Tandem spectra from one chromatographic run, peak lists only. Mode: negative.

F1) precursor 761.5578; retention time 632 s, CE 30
peak_mz = { 715.5470 };
intensity = { 999 };

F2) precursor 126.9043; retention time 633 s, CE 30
peak_mz = { 126.9026 };
intensity = { 999 };

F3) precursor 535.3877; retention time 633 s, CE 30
peak_mz = { 100.0312 };
intensity = { 999 };

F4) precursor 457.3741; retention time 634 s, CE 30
peak_mz = { 313.2557,385.3150,457.3741 };
intensity = { 119,999,266 };

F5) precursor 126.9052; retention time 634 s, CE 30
peak_mz = { 126.9048 };
intensity = { 999 };

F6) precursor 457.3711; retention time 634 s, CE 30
peak_mz = { 313.2561,331.2668,385.3150,457.3757 };
intensity = { 124,120,999,337 };

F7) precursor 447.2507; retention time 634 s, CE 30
peak_mz = { 279.2333 };
intensity = { 999 };

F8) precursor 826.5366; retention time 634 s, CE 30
peak_mz = { 112.9849,360.9181,712.5340,712.5480 };
intensity = { 999,164,345,279 };

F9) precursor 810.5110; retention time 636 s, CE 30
peak_mz = { 329.2573 };
intensity = { 999 };

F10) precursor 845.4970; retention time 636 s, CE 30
peak_mz = { 100.9325,130.9433,131.9443 };
intensity = { 467,999,260 };

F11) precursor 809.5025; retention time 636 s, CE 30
peak_mz = { 121.4376,598.2200 };
intensity = { 925,999 };

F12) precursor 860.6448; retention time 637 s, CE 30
peak_mz = { 814.6439 };
intensity = { 999 };

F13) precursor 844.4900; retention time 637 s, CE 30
peak_mz = { 100.9327,130.9438 };
intensity = { 319,999 };

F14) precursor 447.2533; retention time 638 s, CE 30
peak_mz = { 279.2337 };
intensity = { 999 };

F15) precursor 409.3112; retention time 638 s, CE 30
peak_mz = { 409.3105 };
intensity = { 999 };

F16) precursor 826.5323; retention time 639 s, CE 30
peak_mz = { 112.9867 };
intensity = { 999 };

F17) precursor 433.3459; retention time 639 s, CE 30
peak_mz = { 433.3397 };
intensity = { 999 };

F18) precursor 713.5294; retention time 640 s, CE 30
peak_mz = { 217.4652,279.2329,283.2674,532.6111 };
intensity = { 149,999,378,299 };

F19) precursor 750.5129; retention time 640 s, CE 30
peak_mz = { 712.5363 };
intensity = { 999 };

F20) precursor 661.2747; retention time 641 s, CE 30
peak_mz = { 152.9960,171.0065,255.2331 };
intensity = { 999,999,736 };

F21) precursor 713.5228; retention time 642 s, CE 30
peak_mz = { 279.2343,283.2656 };
intensity = { 999,597 };

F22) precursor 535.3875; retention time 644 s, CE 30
peak_mz = { 390.5161,489.3847 };
intensity = { 573,999 };

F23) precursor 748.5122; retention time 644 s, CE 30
peak_mz = { 140.7711,712.5337 };
intensity = { 352,999 };

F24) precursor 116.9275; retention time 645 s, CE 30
peak_mz = { 100.9250 };
intensity = { 999 };

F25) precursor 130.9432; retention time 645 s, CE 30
peak_mz = { 100.9332 };
intensity = { 999 };

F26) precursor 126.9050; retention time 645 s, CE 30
peak_mz = { 126.9038 };
intensity = { 999 };

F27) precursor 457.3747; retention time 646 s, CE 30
peak_mz = { 313.2567,331.2687,367.3055,385.3148,457.3696 };
intensity = { 218,122,93,999,244 };

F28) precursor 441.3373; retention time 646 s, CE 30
peak_mz = { 145.0279,441.3391 };
intensity = { 144,999 };

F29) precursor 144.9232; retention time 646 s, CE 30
peak_mz = { 100.9337 };
intensity = { 999 };

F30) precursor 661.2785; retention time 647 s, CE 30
peak_mz = { 152.9969,171.0059,255.2343,433.2322,613.4380,661.2736 };
intensity = { 526,408,999,671,204,475 };

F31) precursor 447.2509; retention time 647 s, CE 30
peak_mz = { 279.2313 };
intensity = { 999 };

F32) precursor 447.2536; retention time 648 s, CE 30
peak_mz = { 279.2334 };
intensity = { 999 };

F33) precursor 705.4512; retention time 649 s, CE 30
peak_mz = { 277.2193 };
intensity = { 999 };

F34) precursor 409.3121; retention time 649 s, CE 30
peak_mz = { 335.2405,409.3113 };
intensity = { 236,999 };

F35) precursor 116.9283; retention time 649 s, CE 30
peak_mz = { 100.9256 };
intensity = { 999 };

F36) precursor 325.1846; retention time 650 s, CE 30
peak_mz = { 183.0115,325.1826 };
intensity = { 999,707 };

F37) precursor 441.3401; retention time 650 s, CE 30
peak_mz = { 118.0419,145.0289,441.3400 };
intensity = { 157,305,999 };

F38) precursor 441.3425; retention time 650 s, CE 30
peak_mz = { 145.0284,151.7355,441.3387 };
intensity = { 353,59,999 };

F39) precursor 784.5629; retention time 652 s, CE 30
peak_mz = { 738.5561 };
intensity = { 999 };

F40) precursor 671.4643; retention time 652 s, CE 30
peak_mz = { 255.2343 };
intensity = { 999 };

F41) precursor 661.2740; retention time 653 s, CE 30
peak_mz = { 152.9951,171.0070,255.2329,433.2376,661.2794 };
intensity = { 686,469,999,429,686 };

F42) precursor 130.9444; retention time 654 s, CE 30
peak_mz = { 100.9344,127.5659 };
intensity = { 999,322 };

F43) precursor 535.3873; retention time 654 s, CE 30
peak_mz = { 128.7581,486.1249 };
intensity = { 931,999 };

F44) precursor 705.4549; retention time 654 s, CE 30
peak_mz = { 277.2182 };
intensity = { 999 };

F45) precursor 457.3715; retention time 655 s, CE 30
peak_mz = { 385.3137,457.3738 };
intensity = { 999,321 };

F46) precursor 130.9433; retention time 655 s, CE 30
peak_mz = { 100.9325 };
intensity = { 999 };

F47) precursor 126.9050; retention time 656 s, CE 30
peak_mz = { 126.9059 };
intensity = { 999 };

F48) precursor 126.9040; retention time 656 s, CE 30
peak_mz = { 126.9036 };
intensity = { 999 };

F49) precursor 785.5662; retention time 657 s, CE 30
peak_mz = { 739.5599 };
intensity = { 999 };

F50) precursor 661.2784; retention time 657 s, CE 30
peak_mz = { 152.9954,171.0065,318.3799,661.2804 };
intensity = { 980,999,120,366 };

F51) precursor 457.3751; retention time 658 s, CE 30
peak_mz = { 313.2580,385.3145,436.1305,457.3740 };
intensity = { 206,999,62,625 };

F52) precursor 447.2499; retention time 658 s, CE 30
peak_mz = { 279.2321 };
intensity = { 999 };

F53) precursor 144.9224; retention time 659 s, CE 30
peak_mz = { 100.9337 };
intensity = { 999 };

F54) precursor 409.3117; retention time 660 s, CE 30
peak_mz = { 409.3103 };
intensity = { 999 };

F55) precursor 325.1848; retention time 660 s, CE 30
peak_mz = { 183.0127,325.1836 };
intensity = { 999,754 };

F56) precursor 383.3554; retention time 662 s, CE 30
peak_mz = { 337.3477 };
intensity = { 999 };

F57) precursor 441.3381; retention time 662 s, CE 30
peak_mz = { 145.0293,441.3386 };
intensity = { 292,999 };

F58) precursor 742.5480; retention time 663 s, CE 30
peak_mz = { 696.5407 };
intensity = { 999 };

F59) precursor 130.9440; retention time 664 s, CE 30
peak_mz = { 100.9332 };
intensity = { 999 };

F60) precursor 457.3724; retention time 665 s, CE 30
peak_mz = { 385.3139,457.3724 };
intensity = { 999,486 };

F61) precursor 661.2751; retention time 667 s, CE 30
peak_mz = { 152.9936,171.0063,255.2336 };
intensity = { 498,763,999 };

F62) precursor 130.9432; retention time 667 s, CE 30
peak_mz = { 100.9321 };
intensity = { 999 };

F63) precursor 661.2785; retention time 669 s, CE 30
peak_mz = { 152.9958,171.0067,255.2311,433.2397 };
intensity = { 575,999,462,418 };

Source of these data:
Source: Ipomoea batatas
MS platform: Shimadzu LCMS-9030
Preparation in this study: Leaves ground in liquid nitrogen, extracted with 80% ice-cold methanol, sonicated, centrifuged, filtered (0.22 µm). Reversed-phase C18 UHPLC, Shimadzu LCMS-9030 qTOF, negative mode.
Extract: 80% methanol
Material: leaves
Method: reversed-phase C18, negative mode, Shimadzu LCMS-9030 qTOF
Strain: Jane
This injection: chromatography: Reversed phase; Shim pack Velox C18 (100 x 2.1 mm, 2.7 um)
Title: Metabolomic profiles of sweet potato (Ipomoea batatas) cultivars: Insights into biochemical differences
